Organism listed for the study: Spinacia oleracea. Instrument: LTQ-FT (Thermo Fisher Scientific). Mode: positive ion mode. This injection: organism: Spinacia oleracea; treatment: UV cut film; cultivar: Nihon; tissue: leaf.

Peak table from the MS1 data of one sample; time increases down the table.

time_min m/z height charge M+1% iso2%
7.49 249.206 7.8e3 - - -
7.52 394.888 1.8e4 - - -
7.52 702.267 8.3e3 - - -
7.55 350.117 1.2e4 - - -
7.55 332.134 1.1e4 - - -
7.55 308.081 1.0e4 - - -
7.63 1139.655 1.9e4 1 74 28
7.63 691.067 1.4e4 - - -
7.63 552.858 1.2e4 - - -
7.66 307.585 1.4e4 - - -
7.66 425.280 8.9e3 - - -
7.66 1105.694 8.6e3 - - -
7.66 394.905 8.2e3 - - -
7.66 460.718 8.1e3 - - -
7.69 382.083 8.0e3 1 29 -
7.72 691.081 1.6e4 - - -
7.72 552.867 1.3e4 - - -
7.72 249.206 1.0e4 - - -
7.72 921.436 9.6e3 - - -
7.75 540.947 1.4e4 - - -
7.78 650.208 1.1e4 1 29 -
7.78 502.601 8.7e3 - - -
7.80 691.088 1.3e4 - - -
7.80 614.303 1.2e4 - - -
7.80 278.573 1.1e4 - - -
7.80 789.811 1.0e4 - - -
7.83 552.874 1.1e4 - - -
7.83 394.911 1.0e4 - - -
7.89 614.273 1.3e4 - - -
7.89 691.054 1.3e4 - - -
7.89 552.847 1.1e4 - - -
7.91 540.613 2.0e4 - - -
7.94 236.184 9.0e3 - - -
8.00 691.072 1.3e4 - - -
8.06 614.288 1.2e4 - - -
8.06 789.794 1.1e4 - - -
8.06 394.905 8.1e3 - - -
8.06 541.281 8.0e3 - - -
8.11 691.074 1.1e4 - - -
8.11 552.867 9.3e3 - - -
8.17 691.083 1.2e4 - - -
8.23 614.298 1.2e4 - - -
8.23 394.909 8.0e3 - - -
8.23 236.184 7.9e3 - - -
8.32 307.084 2.0e4 - - -
8.34 691.062 1.3e4 - - -
8.34 614.279 1.1e4 - - -
8.34 789.780 9.2e3 - - -
8.34 425.272 7.8e3 - - -
8.43 552.829 9.1e3 - - -
8.46 614.252 1.2e4 - - -
8.46 691.028 1.2e4 - - -
8.49 614.267 1.2e4 - - -
8.49 552.841 9.9e3 - - -
8.49 789.765 9.3e3 - - -
8.49 502.585 8.1e3 - - -
8.52 377.042 1.6e4 - - -
8.52 540.947 1.4e4 3 62 -
8.55 307.084 2.2e4 - - -
8.55 789.782 9.3e3 - - -
8.58 249.206 8.9e3 - - -
8.61 614.303 7.9e3 - - -
8.65 614.292 8.1e3 - - -
8.77 614.282 1.0e4 - - -
8.77 691.064 9.8e3 - - -
8.84 614.298 9.3e3 - - -
8.90 236.184 8.3e3 - - -
8.93 691.057 1.2e4 - - -
8.93 614.275 1.2e4 - - -
8.93 251.070 9.3e3 - - -
8.99 307.585 1.6e4 - - -
9.02 613.160 1.6e4 1 28 -
9.11 691.044 1.3e4 - - -
9.11 614.264 1.3e4 - - -
9.11 789.759 9.8e3 - - -
9.11 394.887 8.1e3 - - -
9.14 540.947 1.3e4 - - -
9.20 614.253 1.2e4 - - -
9.20 691.033 1.2e4 - - -
9.20 552.828 1.1e4 - - -
9.20 394.881 8.4e3 - - -
9.29 691.041 1.3e4 - - -
9.29 552.838 9.9e3 - - -
9.35 540.948 1.7e4 - - -
9.38 307.585 1.2e4 - - -
9.41 236.184 7.9e3 - - -
9.48 691.053 1.1e4 - - -
9.48 614.272 1.1e4 - - -
9.48 552.846 9.5e3 - - -
9.48 789.770 9.1e3 - - -
9.57 691.068 9.0e3 - - -
9.57 198.076 8.0e3 - - -
9.60 811.919 2.3e4 - - -
9.60 236.184 8.0e3 - - -
9.63 614.252 1.1e4 - - -
9.63 789.745 8.3e3 - - -
9.66 810.388 8.2e3 - - -
9.69 691.031 1.1e4 - - -
9.72 551.353 8.8e3 - - -
9.75 691.019 1.1e4 - - -
